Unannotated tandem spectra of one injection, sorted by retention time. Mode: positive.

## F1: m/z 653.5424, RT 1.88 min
| m/z | rel. int. |
|---|---|
| 59.062 | 14 |
| 195.038 | 2 |
| 217.014 | 1 |
| 217.024 | 2 |
| 349.204 | 2 |
| 411.047 | 2 |
| 459.337 | 7 |
| 459.357 | 2 |
| 483.280 | 2 |
| 515.393 | 4 |
| 594.331 | 1 |
| 595.370 | 4 |
| 635.387 | 1 |
| 653.546 | 100 |

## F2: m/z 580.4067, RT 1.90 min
| m/z | rel. int. |
|---|---|
| 104.107 | 2 |
| 184.073 | 12 |
| 504.347 | 6 |
| 522.357 | 100 |
| 580.408 | 11 |

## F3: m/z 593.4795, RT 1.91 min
| m/z | rel. int. |
|---|---|
| 195.035 | 25 |
| 279.234 | 30 |
| 280.236 | 14 |
| 399.250 | 14 |
| 399.306 | 27 |
| 427.363 | 10 |
| 474.271 | 18 |
| 533.203 | 9 |
| 533.337 | 76 |
| 539.440 | 14 |
| 557.457 | 58 |
| 558.462 | 94 |
| 575.462 | 100 |
| 576.473 | 23 |

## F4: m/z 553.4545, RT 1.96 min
| m/z | rel. int. |
|---|---|
| 59.063 | 32 |
| 59.073 | 4 |
| 100.114 | 4 |
| 217.014 | 2 |
| 359.188 | 14 |
| 473.334 | 6 |
| 493.168 | 23 |
| 493.197 | 3 |
| 493.220 | 13 |
| 511.328 | 13 |
| 517.473 | 30 |
| 518.413 | 10 |
| 536.397 | 3 |
| 553.457 | 100 |

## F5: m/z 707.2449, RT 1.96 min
| m/z | rel. int. |
|---|---|
| 146.871 | 2 |
| 232.982 | 6 |
| 324.907 | 10 |
| 342.910 | 2 |
| 426.242 | 2 |
| 427.011 | 78 |
| 445.026 | 14 |
| 457.152 | 30 |
| 513.220 | 24 |
| 513.349 | 3 |
| 707.253 | 100 |

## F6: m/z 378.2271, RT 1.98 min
| m/z | rel. int. |
|---|---|
| 256.963 | 4 |
| 257.974 | 5 |
| 279.094 | 13 |
| 319.196 | 100 |
| 320.192 | 5 |
| 337.206 | 7 |

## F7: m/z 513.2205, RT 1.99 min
| m/z | rel. int. |
|---|---|
| 104.106 | 3 |
| 146.870 | 2 |
| 184.072 | 9 |
| 185.076 | 4 |
| 186.078 | 5 |
| 195.037 | 3 |
| 232.983 | 16 |
| 250.990 | 4 |
| 319.196 | 16 |
| 453.310 | 2 |
| 457.153 | 81 |
| 494.341 | 2 |
| 495.352 | 2 |
| 513.223 | 100 |

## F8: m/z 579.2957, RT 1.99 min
| m/z | rel. int. |
|---|---|
| 59.062 | 98 |
| 238.996 | 51 |
| 298.278 | 47 |
| 299.013 | 24 |
| 325.211 | 25 |
| 385.276 | 34 |
| 385.293 | 71 |
| 436.176 | 36 |
| 465.181 | 30 |
| 480.352 | 23 |
| 519.244 | 100 |
| 519.262 | 51 |
| 561.361 | 41 |
| 561.484 | 81 |

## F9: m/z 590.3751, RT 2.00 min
| m/z | rel. int. |
|---|---|
| 100.115 | 6 |
| 104.109 | 6 |
| 183.038 | 7 |
| 184.070 | 6 |
| 229.004 | 35 |
| 279.230 | 7 |
| 338.243 | 7 |
| 435.171 | 100 |
| 473.257 | 15 |
| 491.235 | 16 |
| 532.335 | 49 |
| 537.419 | 12 |
| 555.441 | 22 |
| 573.443 | 21 |

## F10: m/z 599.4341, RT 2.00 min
| m/z | rel. int. |
|---|---|
| 59.063 | 3 |
| 319.195 | 100 |
| 337.206 | 9 |
| 435.198 | 2 |
| 599.437 | 40 |

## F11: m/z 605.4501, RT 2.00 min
| m/z | rel. int. |
|---|---|
| 195.037 | 4 |
| 217.017 | 37 |
| 319.202 | 3 |
| 325.211 | 100 |
| 411.046 | 33 |
| 434.252 | 2 |
| 485.316 | 3 |
| 586.443 | 2 |
| 605.449 | 16 |

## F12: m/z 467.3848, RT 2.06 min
| m/z | rel. int. |
|---|---|
| 59.064 | 38 |
| 131.079 | 3 |
| 145.114 | 3 |
| 195.036 | 3 |
| 262.266 | 5 |
| 273.019 | 4 |
| 280.238 | 5 |
| 303.198 | 5 |
| 404.346 | 10 |
| 414.354 | 7 |
| 432.354 | 22 |
| 450.347 | 8 |
| 450.379 | 17 |
| 467.382 | 100 |

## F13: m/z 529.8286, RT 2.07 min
| m/z | rel. int. |
|---|---|
| 104.105 | 11 |
| 136.933 | 4 |
| 162.945 | 6 |
| 309.215 | 2 |
| 327.293 | 3 |
| 334.971 | 4 |
| 335.213 | 2 |
| 492.276 | 9 |
| 492.342 | 23 |
| 492.359 | 3 |
| 493.337 | 12 |
| 499.805 | 11 |
| 500.294 | 4 |
| 529.829 | 100 |

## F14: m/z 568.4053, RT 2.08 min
| m/z | rel. int. |
|---|---|
| 104.108 | 3 |
| 184.073 | 15 |
| 492.345 | 6 |
| 510.356 | 100 |
| 568.406 | 13 |

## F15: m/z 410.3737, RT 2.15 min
| m/z | rel. int. |
|---|---|
| 57.073 | 2 |
| 59.063 | 46 |
| 71.087 | 2 |
| 113.135 | 3 |
| 115.077 | 3 |
| 149.023 | 60 |
| 167.035 | 4 |
| 239.149 | 3 |
| 261.145 | 5 |
| 279.159 | 6 |
| 352.325 | 3 |
| 393.228 | 20 |
| 393.319 | 3 |
| 410.374 | 100 |

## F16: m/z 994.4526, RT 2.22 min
| m/z | rel. int. |
|---|---|
| 321.030 | 3 |
| 377.092 | 25 |
| 433.154 | 48 |
| 489.216 | 100 |
| 506.245 | 30 |
| 865.300 | 12 |
| 921.360 | 10 |
| 977.426 | 13 |
| 994.455 | 37 |

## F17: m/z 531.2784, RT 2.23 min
| m/z | rel. int. |
|---|---|
| 59.063 | 11 |
| 119.084 | 51 |
| 133.066 | 13 |
| 195.034 | 26 |
| 217.021 | 17 |
| 337.104 | 15 |
| 337.216 | 21 |
| 397.199 | 29 |
| 411.037 | 23 |
| 427.012 | 13 |
| 471.105 | 12 |
| 472.287 | 28 |
| 472.311 | 21 |
| 531.277 | 100 |

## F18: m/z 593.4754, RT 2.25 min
| m/z | rel. int. |
|---|---|
| 195.038 | 9 |
| 279.232 | 13 |
| 403.357 | 8 |
| 455.138 | 9 |
| 473.245 | 22 |
| 477.122 | 9 |
| 491.258 | 12 |
| 511.199 | 30 |
| 552.443 | 11 |
| 557.467 | 16 |
| 558.457 | 43 |
| 575.463 | 19 |
| 576.474 | 29 |
| 593.475 | 100 |

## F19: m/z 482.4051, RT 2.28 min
| m/z | rel. int. |
|---|---|
| 89.061 | 6 |
| 133.085 | 12 |
| 209.029 | 6 |
| 223.063 | 10 |
| 225.067 | 12 |
| 281.055 | 6 |
| 282.055 | 6 |
| 283.048 | 11 |
| 283.176 | 56 |
| 341.306 | 10 |
| 465.118 | 6 |
| 465.142 | 6 |
| 465.376 | 35 |
| 482.400 | 100 |

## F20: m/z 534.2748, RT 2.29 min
| m/z | rel. int. |
|---|---|
| 184.072 | 4 |
| 184.081 | 4 |
| 195.037 | 5 |
| 244.993 | 11 |
| 372.144 | 5 |
| 377.090 | 17 |
| 378.188 | 4 |
| 433.151 | 100 |
| 439.121 | 6 |
| 442.979 | 4 |
| 474.254 | 19 |
| 492.258 | 6 |
| 499.211 | 4 |
| 534.270 | 30 |

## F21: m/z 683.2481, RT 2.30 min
| m/z | rel. int. |
|---|---|
| 116.969 | 3 |
| 195.036 | 28 |
| 232.983 | 4 |
| 294.996 | 2 |
| 324.907 | 11 |
| 427.011 | 90 |
| 445.021 | 15 |
| 623.349 | 3 |
| 683.252 | 100 |

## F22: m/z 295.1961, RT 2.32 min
| m/z | rel. int. |
|---|---|
| 56.966 | 1 |
| 82.983 | 1 |
| 116.968 | 8 |
| 117.972 | 1 |
| 119.020 | 1 |
| 133.039 | 1 |
| 152.990 | 1 |
| 195.035 | 15 |
| 196.040 | 5 |
| 237.083 | 10 |
| 238.129 | 1 |
| 295.195 | 100 |

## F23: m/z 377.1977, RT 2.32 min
| m/z | rel. int. |
|---|---|
| 98.976 | 2 |
| 116.964 | 2 |
| 147.024 | 2 |
| 175.014 | 2 |
| 195.039 | 4 |
| 256.966 | 52 |
| 274.969 | 4 |
| 295.197 | 16 |
| 313.211 | 11 |
| 316.974 | 6 |
| 317.187 | 9 |
| 317.208 | 3 |
| 342.313 | 7 |
| 377.198 | 100 |

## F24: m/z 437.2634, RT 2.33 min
| m/z | rel. int. |
|---|---|
| 59.062 | 9 |
| 256.968 | 4 |
| 274.979 | 2 |
| 295.193 | 39 |
| 313.208 | 14 |
| 323.120 | 2 |
| 336.224 | 2 |
| 355.212 | 15 |
| 377.197 | 100 |
| 395.208 | 17 |
| 396.219 | 4 |
| 419.357 | 3 |

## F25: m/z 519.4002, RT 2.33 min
| m/z | rel. int. |
|---|---|
| 301.196 | 3 |
| 301.222 | 5 |
| 321.246 | 3 |
| 355.210 | 3 |
| 378.131 | 4 |
| 405.346 | 3 |
| 433.151 | 3 |
| 434.166 | 5 |
| 459.190 | 10 |
| 459.210 | 32 |
| 460.252 | 6 |
| 501.383 | 7 |
| 502.202 | 5 |
| 519.403 | 100 |

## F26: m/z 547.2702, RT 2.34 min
| m/z | rel. int. |
|---|---|
| 59.062 | 12 |
| 146.982 | 22 |
| 232.985 | 12 |
| 324.903 | 8 |
| 324.930 | 6 |
| 341.307 | 12 |
| 342.310 | 40 |
| 427.011 | 82 |
| 445.022 | 12 |
| 487.030 | 27 |
| 487.285 | 23 |
| 488.282 | 98 |
| 489.227 | 15 |
| 547.276 | 100 |

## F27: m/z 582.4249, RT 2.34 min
| m/z | rel. int. |
|---|---|
| 184.074 | 41 |
| 388.209 | 3 |
| 506.368 | 11 |
| 522.209 | 2 |
| 524.370 | 100 |
| 565.454 | 4 |
| 582.433 | 29 |

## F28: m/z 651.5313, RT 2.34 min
| m/z | rel. int. |
|---|---|
| 59.062 | 15 |
| 184.075 | 41 |
| 185.077 | 10 |
| 457.348 | 3 |
| 489.241 | 2 |
| 531.341 | 2 |
| 591.378 | 4 |
| 591.414 | 2 |
| 593.495 | 3 |
| 607.377 | 2 |
| 607.405 | 4 |
| 615.513 | 2 |
| 633.365 | 2 |
| 651.529 | 100 |

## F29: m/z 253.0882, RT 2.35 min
| m/z | rel. int. |
|---|---|
| 59.063 | 43 |
| 88.937 | 3 |
| 114.952 | 3 |
| 116.968 | 71 |
| 134.978 | 6 |
| 152.987 | 3 |
| 195.036 | 100 |
| 253.091 | 14 |

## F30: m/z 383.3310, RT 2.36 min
| m/z | rel. int. |
|---|---|
| 59.062 | 1 |
| 81.072 | 2 |
| 157.103 | 1 |
| 159.118 | 1 |
| 173.140 | 1 |
| 201.048 | 1 |
| 217.029 | 2 |
| 247.242 | 1 |
| 301.177 | 1 |
| 301.206 | 13 |
| 325.283 | 2 |
| 365.256 | 1 |
| 365.318 | 4 |
| 383.329 | 100 |

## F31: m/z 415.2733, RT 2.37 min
| m/z | rel. int. |
|---|---|
| 295.194 | 100 |
| 296.194 | 3 |
| 313.206 | 17 |
| 355.217 | 13 |
| 355.238 | 6 |
| 373.239 | 3 |

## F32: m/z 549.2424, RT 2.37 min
| m/z | rel. int. |
|---|---|
| 148.886 | 5 |
| 232.983 | 45 |
| 250.992 | 8 |
| 293.002 | 14 |
| 311.021 | 6 |
| 355.281 | 4 |
| 427.023 | 3 |
| 429.012 | 3 |
| 489.226 | 100 |
| 489.286 | 11 |
| 490.291 | 5 |
| 507.215 | 4 |
| 507.238 | 7 |
| 549.241 | 10 |

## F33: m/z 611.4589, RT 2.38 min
| m/z | rel. int. |
|---|---|
| 278.215 | 11 |
| 279.226 | 14 |
| 295.198 | 54 |
| 313.196 | 17 |
| 404.367 | 16 |
| 464.331 | 12 |
| 491.222 | 13 |
| 524.365 | 58 |
| 551.433 | 37 |
| 551.474 | 12 |
| 558.460 | 30 |
| 576.465 | 100 |
| 594.464 | 24 |
| 594.485 | 31 |

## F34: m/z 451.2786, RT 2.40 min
| m/z | rel. int. |
|---|---|
| 59.064 | 46 |
| 100.113 | 3 |
| 195.036 | 19 |
| 232.973 | 14 |
| 330.917 | 6 |
| 390.967 | 29 |
| 390.993 | 11 |
| 415.358 | 21 |
| 415.375 | 5 |
| 416.333 | 17 |
| 433.342 | 7 |
| 434.172 | 10 |
| 434.288 | 16 |
| 451.277 | 100 |

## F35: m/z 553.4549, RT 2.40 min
| m/z | rel. int. |
|---|---|
| 59.063 | 29 |
| 184.071 | 5 |
| 186.077 | 1 |
| 195.038 | 7 |
| 373.180 | 7 |
| 450.262 | 6 |
| 455.143 | 8 |
| 456.152 | 4 |
| 512.207 | 30 |
| 536.414 | 4 |
| 553.456 | 100 |

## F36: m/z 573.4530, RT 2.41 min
| m/z | rel. int. |
|---|---|
| 116.963 | 6 |
| 195.035 | 48 |
| 217.018 | 7 |
| 295.198 | 6 |
| 453.155 | 8 |
| 453.187 | 88 |
| 454.178 | 6 |
| 471.189 | 12 |
| 513.203 | 10 |
| 513.226 | 8 |
| 513.331 | 8 |
| 555.418 | 12 |
| 555.445 | 23 |
| 573.450 | 100 |

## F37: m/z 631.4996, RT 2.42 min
| m/z | rel. int. |
|---|---|
| 59.064 | 9 |
| 104.106 | 4 |
| 195.038 | 9 |
| 253.092 | 8 |
| 351.187 | 2 |
| 437.125 | 3 |
| 466.247 | 9 |
| 487.281 | 31 |
| 546.353 | 100 |
| 569.354 | 3 |
| 613.421 | 5 |

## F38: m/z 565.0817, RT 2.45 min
| m/z | rel. int. |
|---|---|
| 116.969 | 4 |
| 159.015 | 3 |
| 195.035 | 29 |
| 268.952 | 5 |
| 310.992 | 6 |
| 329.007 | 16 |
| 353.041 | 3 |
| 371.053 | 100 |
| 565.081 | 9 |

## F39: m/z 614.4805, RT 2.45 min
| m/z | rel. int. |
|---|---|
| 133.087 | 7 |
| 279.231 | 8 |
| 280.238 | 7 |
| 281.250 | 9 |
| 317.275 | 6 |
| 393.362 | 5 |
| 415.253 | 10 |
| 437.367 | 9 |
| 525.467 | 7 |
| 543.476 | 9 |
| 561.481 | 48 |
| 579.497 | 100 |
| 597.497 | 38 |
| 614.489 | 48 |

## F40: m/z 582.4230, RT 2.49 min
| m/z | rel. int. |
|---|---|
| 104.108 | 3 |
| 184.074 | 13 |
| 506.359 | 8 |
| 524.371 | 100 |
| 582.424 | 11 |

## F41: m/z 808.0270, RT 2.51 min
| m/z | rel. int. |
|---|---|
| 104.107 | 3 |
| 184.076 | 3 |
| 487.278 | 23 |
| 524.382 | 2 |
| 546.354 | 100 |
| 547.346 | 3 |
| 547.369 | 2 |
| 548.346 | 2 |
| 614.184 | 12 |
| 614.443 | 2 |
| 748.362 | 3 |
| 808.032 | 18 |

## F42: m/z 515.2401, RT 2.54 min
| m/z | rel. int. |
|---|---|
| 146.873 | 2 |
| 148.889 | 4 |
| 217.017 | 1 |
| 232.984 | 28 |
| 243.137 | 1 |
| 250.995 | 6 |
| 265.178 | 2 |
| 321.210 | 2 |
| 395.127 | 2 |
| 434.410 | 2 |
| 452.418 | 2 |
| 455.155 | 2 |
| 462.409 | 1 |
| 515.241 | 100 |

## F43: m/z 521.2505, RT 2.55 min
| m/z | rel. int. |
|---|---|
| 184.075 | 5 |
| 195.037 | 9 |
| 217.017 | 31 |
| 239.001 | 100 |
| 321.030 | 20 |
| 321.213 | 7 |
| 322.034 | 9 |
| 327.227 | 45 |
| 377.094 | 24 |
| 378.093 | 40 |
| 433.151 | 7 |
| 434.155 | 33 |
| 504.236 | 54 |
| 504.409 | 6 |

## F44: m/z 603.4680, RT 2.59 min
| m/z | rel. int. |
|---|---|
| 321.211 | 100 |
| 339.221 | 11 |
| 543.239 | 3 |
| 603.465 | 78 |

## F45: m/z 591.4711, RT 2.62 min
| m/z | rel. int. |
|---|---|
| 195.040 | 31 |
| 219.182 | 36 |
| 311.218 | 64 |
| 321.214 | 26 |
| 339.253 | 36 |
| 427.038 | 29 |
| 433.164 | 23 |
| 531.190 | 18 |
| 531.331 | 22 |
| 533.331 | 36 |
| 533.352 | 100 |
| 556.432 | 91 |
| 574.428 | 32 |
| 574.474 | 43 |

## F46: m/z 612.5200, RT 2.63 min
| m/z | rel. int. |
|---|---|
| 263.239 | 4 |
| 279.232 | 51 |
| 281.247 | 5 |
| 297.243 | 18 |
| 315.250 | 20 |
| 391.359 | 8 |
| 405.374 | 13 |
| 435.345 | 17 |
| 463.383 | 5 |
| 541.460 | 6 |
| 559.473 | 37 |
| 577.481 | 100 |
| 595.491 | 55 |
| 612.516 | 20 |

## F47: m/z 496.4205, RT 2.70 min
| m/z | rel. int. |
|---|---|
| 86.100 | 5 |
| 89.062 | 9 |
| 104.109 | 17 |
| 124.999 | 4 |
| 133.084 | 9 |
| 177.113 | 15 |
| 184.072 | 43 |
| 283.174 | 59 |
| 285.287 | 4 |
| 443.383 | 12 |
| 461.371 | 5 |
| 478.337 | 13 |
| 479.397 | 80 |
| 496.417 | 100 |

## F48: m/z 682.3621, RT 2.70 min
| m/z | rel. int. |
|---|---|
| 337.019 | 1 |
| 525.191 | 1 |
| 581.242 | 14 |
| 637.304 | 20 |
| 665.453 | 3 |
| 680.160 | 1 |
| 682.362 | 100 |

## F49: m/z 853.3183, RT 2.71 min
| m/z | rel. int. |
|---|---|
| 217.020 | 34 |
| 659.286 | 65 |
| 735.275 | 2 |
| 793.205 | 3 |
| 853.314 | 100 |

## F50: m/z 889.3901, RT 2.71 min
| m/z | rel. int. |
|---|---|
| 59.063 | 8 |
| 195.036 | 26 |
| 253.089 | 100 |
| 659.299 | 2 |
| 695.358 | 28 |
| 831.304 | 2 |
| 889.378 | 24 |

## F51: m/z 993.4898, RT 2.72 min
| m/z | rel. int. |
|---|---|
| 581.254 | 23 |
| 582.246 | 4 |
| 637.301 | 100 |
| 637.350 | 5 |
| 638.307 | 50 |
| 654.332 | 28 |
| 655.322 | 7 |
| 655.349 | 4 |
| 659.299 | 3 |
| 695.361 | 68 |
| 696.337 | 6 |
| 696.370 | 14 |
| 736.270 | 3 |
| 933.221 | 3 |

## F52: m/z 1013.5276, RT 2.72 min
| m/z | rel. int. |
|---|---|
| 100.113 | 3 |
| 376.325 | 6 |
| 581.245 | 14 |
| 637.308 | 100 |
| 638.304 | 3 |
| 654.332 | 21 |
| 695.355 | 13 |
| 736.411 | 80 |
| 737.395 | 3 |
| 893.250 | 3 |
| 893.281 | 12 |
| 974.904 | 5 |
| 974.936 | 18 |
| 1013.526 | 37 |

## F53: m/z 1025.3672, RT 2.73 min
| m/z | rel. int. |
|---|---|
| 116.971 | 6 |
| 195.037 | 63 |
| 329.012 | 3 |
| 371.057 | 76 |
| 389.066 | 100 |
| 637.302 | 2 |
| 638.300 | 3 |
| 655.339 | 2 |
| 796.340 | 2 |
| 831.365 | 7 |
| 1025.355 | 21 |

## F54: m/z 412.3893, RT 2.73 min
| m/z | rel. int. |
|---|---|
| 59.062 | 100 |
| 100.117 | 28 |
| 148.889 | 11 |
| 150.020 | 13 |
| 150.032 | 3 |
| 151.027 | 15 |
| 217.017 | 52 |
| 218.018 | 24 |
| 232.989 | 74 |
| 293.005 | 93 |
| 352.043 | 21 |
| 352.103 | 16 |
| 377.334 | 4 |
| 377.350 | 6 |

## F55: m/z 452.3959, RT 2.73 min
| m/z | rel. int. |
|---|---|
| 71.089 | 2 |
| 85.102 | 2 |
| 89.062 | 10 |
| 133.088 | 16 |
| 177.113 | 4 |
| 239.147 | 38 |
| 271.936 | 3 |
| 285.278 | 4 |
| 293.173 | 2 |
| 392.215 | 3 |
| 399.336 | 2 |
| 417.328 | 6 |
| 435.368 | 100 |
| 452.393 | 71 |

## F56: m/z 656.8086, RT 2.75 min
| m/z | rel. int. |
|---|---|
| 337.025 | 2 |
| 525.180 | 5 |
| 526.184 | 6 |
| 527.185 | 7 |
| 581.240 | 16 |
| 582.248 | 11 |
| 583.247 | 42 |
| 584.252 | 4 |
| 637.302 | 51 |
| 638.310 | 5 |
| 639.310 | 100 |
| 640.314 | 18 |
| 654.333 | 6 |
| 656.809 | 9 |

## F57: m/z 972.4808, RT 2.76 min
| m/z | rel. int. |
|---|---|
| 525.188 | 2 |
| 581.241 | 16 |
| 637.305 | 100 |
| 654.330 | 19 |
| 972.476 | 15 |

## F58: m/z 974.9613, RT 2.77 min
| m/z | rel. int. |
|---|---|
| 525.165 | 3 |
| 581.210 | 2 |
| 581.237 | 6 |
| 637.311 | 100 |
| 638.286 | 2 |
| 638.328 | 8 |
| 639.292 | 6 |
| 654.313 | 8 |
| 654.337 | 7 |
| 655.337 | 3 |
| 659.282 | 81 |
| 660.296 | 4 |
| 974.966 | 59 |

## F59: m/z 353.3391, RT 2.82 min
| m/z | rel. int. |
|---|---|
| 59.063 | 4 |
| 137.136 | 4 |
| 146.873 | 18 |
| 148.892 | 33 |
| 165.163 | 2 |
| 195.044 | 9 |
| 232.927 | 4 |
| 232.982 | 100 |
| 236.194 | 2 |
| 250.995 | 28 |
| 293.003 | 78 |
| 293.250 | 4 |
| 353.342 | 24 |

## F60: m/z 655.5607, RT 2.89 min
| m/z | rel. int. |
|---|---|
| 59.063 | 4 |
| 525.181 | 2 |
| 526.183 | 7 |
| 581.241 | 6 |
| 582.245 | 35 |
| 638.305 | 100 |
| 655.562 | 30 |

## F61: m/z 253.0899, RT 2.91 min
| m/z | rel. int. |
|---|---|
| 59.063 | 37 |
| 88.938 | 2 |
| 114.952 | 2 |
| 116.968 | 64 |
| 134.978 | 6 |
| 152.989 | 2 |
| 195.036 | 100 |
| 253.089 | 10 |

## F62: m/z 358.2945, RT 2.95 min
| m/z | rel. int. |
|---|---|
| 87.046 | 12 |
| 91.053 | 5 |
| 98.977 | 2 |
| 152.065 | 5 |
| 153.076 | 3 |
| 212.230 | 2 |
| 215.020 | 2 |
| 256.964 | 41 |
| 265.064 | 2 |
| 274.979 | 3 |
| 298.030 | 3 |
| 298.277 | 21 |
| 341.090 | 79 |
| 358.295 | 100 |

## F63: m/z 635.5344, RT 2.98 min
| m/z | rel. int. |
|---|---|
| 59.062 | 16 |
| 184.073 | 1 |
| 195.028 | 1 |
| 195.045 | 2 |
| 337.211 | 3 |
| 355.214 | 42 |
| 373.223 | 4 |
| 435.344 | 2 |
| 575.306 | 3 |
| 617.186 | 2 |
| 635.531 | 100 |

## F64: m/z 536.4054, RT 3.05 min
| m/z | rel. int. |
|---|---|
| 104.107 | 7 |
| 124.999 | 1 |
| 184.076 | 4 |
| 281.055 | 12 |
| 342.108 | 1 |
| 372.952 | 7 |
| 415.029 | 4 |
| 476.289 | 2 |
| 501.069 | 2 |
| 503.119 | 4 |
| 519.141 | 2 |
| 519.159 | 3 |
| 519.399 | 2 |
| 536.409 | 100 |

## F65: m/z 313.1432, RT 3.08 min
| m/z | rel. int. |
|---|---|
| 59.063 | 4 |
| 91.054 | 90 |
| 118.088 | 11 |
| 119.083 | 8 |
| 149.022 | 100 |
| 205.083 | 32 |
| 296.297 | 10 |
| 313.141 | 7 |

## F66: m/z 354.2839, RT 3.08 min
| m/z | rel. int. |
|---|---|
| 59.052 | 11 |
| 59.064 | 5 |
| 89.063 | 5 |
| 103.074 | 21 |
| 103.089 | 4 |
| 146.879 | 5 |
| 175.135 | 14 |
| 232.981 | 14 |
| 233.996 | 4 |
| 247.905 | 6 |
| 291.272 | 7 |
| 294.016 | 21 |
| 319.259 | 9 |
| 354.284 | 100 |

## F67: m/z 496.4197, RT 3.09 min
| m/z | rel. int. |
|---|---|
| 89.060 | 11 |
| 104.110 | 7 |
| 111.089 | 7 |
| 133.084 | 11 |
| 177.113 | 9 |
| 184.075 | 45 |
| 283.172 | 50 |
| 283.193 | 8 |
| 443.380 | 6 |
| 461.397 | 10 |
| 478.323 | 14 |
| 479.383 | 14 |
| 479.402 | 13 |
| 496.424 | 100 |

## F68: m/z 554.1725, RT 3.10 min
| m/z | rel. int. |
|---|---|
| 207.034 | 11 |
| 223.063 | 30 |
| 225.048 | 4 |
| 266.997 | 18 |
| 281.049 | 22 |
| 297.081 | 7 |
| 341.027 | 5 |
| 355.069 | 84 |
| 371.102 | 100 |
| 445.123 | 5 |
| 519.123 | 3 |
| 519.151 | 4 |
| 537.131 | 6 |
| 537.153 | 6 |

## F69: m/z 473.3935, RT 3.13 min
| m/z | rel. int. |
|---|---|
| 59.061 | 2 |
| 70.069 | 4 |
| 88.076 | 50 |
| 116.969 | 29 |
| 152.979 | 2 |
| 195.035 | 58 |
| 201.051 | 3 |
| 237.082 | 14 |
| 244.191 | 9 |
| 279.088 | 39 |
| 279.108 | 7 |
| 413.065 | 12 |
| 473.395 | 100 |

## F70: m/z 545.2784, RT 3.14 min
| m/z | rel. int. |
|---|---|
| 144.947 | 2 |
| 165.038 | 6 |
| 183.043 | 13 |
| 195.037 | 3 |
| 229.004 | 31 |
| 321.237 | 4 |
| 379.098 | 14 |
| 379.119 | 3 |
| 427.017 | 2 |
| 435.169 | 100 |
| 545.271 | 24 |

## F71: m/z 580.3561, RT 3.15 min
| m/z | rel. int. |
|---|---|
| 116.969 | 10 |
| 195.035 | 100 |
| 544.487 | 3 |
| 562.505 | 5 |
| 580.365 | 3 |

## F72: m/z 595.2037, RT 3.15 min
| m/z | rel. int. |
|---|---|
| 59.062 | 14 |
| 279.235 | 8 |
| 401.195 | 17 |
| 405.375 | 7 |
| 405.385 | 6 |
| 406.372 | 7 |
| 524.451 | 7 |
| 534.886 | 6 |
| 542.442 | 9 |
| 559.469 | 6 |
| 560.475 | 100 |
| 577.498 | 6 |
| 578.483 | 53 |
| 595.211 | 22 |

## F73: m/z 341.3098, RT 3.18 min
| m/z | rel. int. |
|---|---|
| 59.062 | 100 |
| 91.054 | 18 |
| 98.975 | 11 |
| 158.901 | 15 |
| 165.072 | 29 |
| 171.053 | 17 |
| 228.093 | 23 |
| 229.035 | 17 |
| 236.974 | 14 |
| 257.254 | 12 |
| 259.070 | 53 |
| 296.295 | 55 |
| 323.217 | 26 |
| 341.308 | 39 |

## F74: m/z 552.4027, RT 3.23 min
| m/z | rel. int. |
|---|---|
| 100.111 | 4 |
| 184.071 | 32 |
| 223.172 | 2 |
| 297.279 | 3 |
| 327.283 | 2 |
| 355.061 | 2 |
| 358.197 | 3 |
| 435.290 | 3 |
| 455.151 | 2 |
| 492.295 | 3 |
| 511.179 | 4 |
| 534.400 | 3 |
| 535.247 | 2 |
| 552.399 | 100 |

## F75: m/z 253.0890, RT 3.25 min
| m/z | rel. int. |
|---|---|
| 59.063 | 38 |
| 88.937 | 3 |
| 114.954 | 3 |
| 116.969 | 66 |
| 134.978 | 5 |
| 152.992 | 2 |
| 195.036 | 100 |
| 253.089 | 13 |

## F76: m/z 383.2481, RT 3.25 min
| m/z | rel. int. |
|---|---|
| 309.224 | 2 |
| 323.225 | 100 |
| 324.232 | 4 |
| 341.236 | 15 |
| 383.251 | 24 |

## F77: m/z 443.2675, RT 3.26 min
| m/z | rel. int. |
|---|---|
| 309.210 | 50 |
| 323.226 | 100 |
| 324.233 | 2 |
| 327.224 | 6 |
| 341.236 | 18 |
| 383.247 | 29 |
| 401.248 | 3 |
| 443.269 | 42 |

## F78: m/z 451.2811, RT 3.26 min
| m/z | rel. int. |
|---|---|
| 59.062 | 33 |
| 257.096 | 14 |
| 283.038 | 11 |
| 315.229 | 20 |
| 331.212 | 8 |
| 331.319 | 12 |
| 369.275 | 4 |
| 369.288 | 9 |
| 389.260 | 100 |
| 391.278 | 27 |
| 419.161 | 14 |
| 433.376 | 9 |
| 434.352 | 9 |
| 434.369 | 33 |

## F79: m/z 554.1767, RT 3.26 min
| m/z | rel. int. |
|---|---|
| 207.029 | 7 |
| 223.069 | 34 |
| 265.013 | 4 |
| 266.997 | 26 |
| 281.052 | 32 |
| 285.002 | 5 |
| 297.085 | 6 |
| 299.061 | 8 |
| 341.021 | 12 |
| 355.073 | 100 |
| 371.102 | 88 |
| 429.083 | 15 |
| 445.136 | 17 |
| 537.155 | 18 |

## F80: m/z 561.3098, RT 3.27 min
| m/z | rel. int. |
|---|---|
| 217.018 | 100 |
| 367.280 | 8 |
| 561.305 | 15 |

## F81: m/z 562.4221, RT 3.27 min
| m/z | rel. int. |
|---|---|
| 104.109 | 6 |
| 184.073 | 4 |
| 217.019 | 65 |
| 218.019 | 27 |
| 309.214 | 5 |
| 367.281 | 3 |
| 368.278 | 15 |
| 368.322 | 3 |
| 443.262 | 4 |
| 502.289 | 4 |
| 502.315 | 4 |
| 527.469 | 3 |
| 560.611 | 3 |
| 562.422 | 100 |

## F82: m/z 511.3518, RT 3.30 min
| m/z | rel. int. |
|---|---|
| 59.062 | 23 |
| 60.083 | 2 |
| 319.118 | 2 |
| 390.975 | 15 |
| 476.346 | 4 |
| 511.355 | 100 |

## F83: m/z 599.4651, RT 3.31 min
| m/z | rel. int. |
|---|---|
| 164.116 | 1 |
| 203.140 | 1 |
| 219.174 | 37 |
| 220.177 | 41 |
| 221.182 | 19 |
| 499.359 | 1 |
| 528.494 | 1 |
| 539.230 | 6 |
| 546.517 | 1 |
| 581.440 | 1 |
| 582.378 | 5 |
| 582.408 | 1 |
| 597.543 | 2 |
| 599.462 | 100 |

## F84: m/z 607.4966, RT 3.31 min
| m/z | rel. int. |
|---|---|
| 59.063 | 4 |
| 217.029 | 2 |
| 322.193 | 5 |
| 323.227 | 100 |
| 341.235 | 7 |
| 341.254 | 2 |
| 367.294 | 5 |
| 405.246 | 3 |
| 413.267 | 3 |
| 547.249 | 19 |
| 549.347 | 13 |
| 549.459 | 3 |
| 607.501 | 89 |

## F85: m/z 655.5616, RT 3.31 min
| m/z | rel. int. |
|---|---|
| 59.063 | 14 |
| 337.021 | 3 |
| 526.171 | 3 |
| 526.202 | 4 |
| 535.212 | 5 |
| 581.248 | 6 |
| 582.248 | 53 |
| 638.309 | 100 |
| 655.559 | 91 |

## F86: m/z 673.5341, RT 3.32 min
| m/z | rel. int. |
|---|---|
| 253.084 | 3 |
| 329.241 | 100 |
| 367.280 | 13 |
| 389.260 | 6 |
| 613.500 | 4 |
| 673.528 | 43 |

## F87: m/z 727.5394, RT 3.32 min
| m/z | rel. int. |
|---|---|
| 309.211 | 17 |
| 323.227 | 13 |
| 327.218 | 2 |
| 383.252 | 7 |
| 443.268 | 19 |
| 607.501 | 14 |
| 667.515 | 100 |
| 727.534 | 6 |

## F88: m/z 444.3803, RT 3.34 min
| m/z | rel. int. |
|---|---|
| 59.063 | 66 |
| 100.113 | 2 |
| 309.213 | 2 |
| 310.213 | 4 |
| 323.225 | 4 |
| 324.230 | 13 |
| 342.241 | 3 |
| 384.251 | 4 |
| 444.376 | 100 |

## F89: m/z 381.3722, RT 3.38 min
| m/z | rel. int. |
|---|---|
| 149.025 | 33 |
| 154.932 | 30 |
| 172.945 | 47 |
| 195.033 | 100 |
| 217.026 | 26 |
| 239.009 | 99 |
| 260.947 | 29 |
| 260.959 | 56 |
| 265.276 | 29 |
| 321.012 | 86 |
| 321.211 | 53 |
| 323.220 | 75 |
| 323.232 | 11 |
| 363.319 | 23 |

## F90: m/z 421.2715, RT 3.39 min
| m/z | rel. int. |
|---|---|
| 113.002 | 26 |
| 154.929 | 24 |
| 169.024 | 100 |
| 172.949 | 8 |
| 214.952 | 14 |
| 240.984 | 18 |
| 253.241 | 10 |
| 256.961 | 23 |
| 256.996 | 19 |
| 257.013 | 13 |
| 275.025 | 8 |
| 300.983 | 11 |
| 338.971 | 53 |
| 421.273 | 76 |

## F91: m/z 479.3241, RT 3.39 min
| m/z | rel. int. |
|---|---|
| 59.063 | 35 |
| 257.004 | 1 |
| 314.986 | 15 |
| 461.180 | 4 |
| 461.376 | 14 |
| 461.400 | 5 |
| 479.326 | 100 |

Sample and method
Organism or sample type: Homo sapiens
Study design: Plasma from patients with treatment-resistant depression undergoing electroconvulsive therapy was profiled by untargeted LC-MS. Samples were taken before the first ECT treatment and about 3 weeks later, before the tenth treatment, to look for biomarkers of treatment response.
Treatment: electroconvulsive therapy
Time: about 3 weeks, before tenth ECT
Clinical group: treatment-resistant depression
Method: QTOF positive mode
Material: blood plasma
Project: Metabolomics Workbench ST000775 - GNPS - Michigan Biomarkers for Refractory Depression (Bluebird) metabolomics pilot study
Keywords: Metabolomics Workbench, ST000775, MS analysis
Accession: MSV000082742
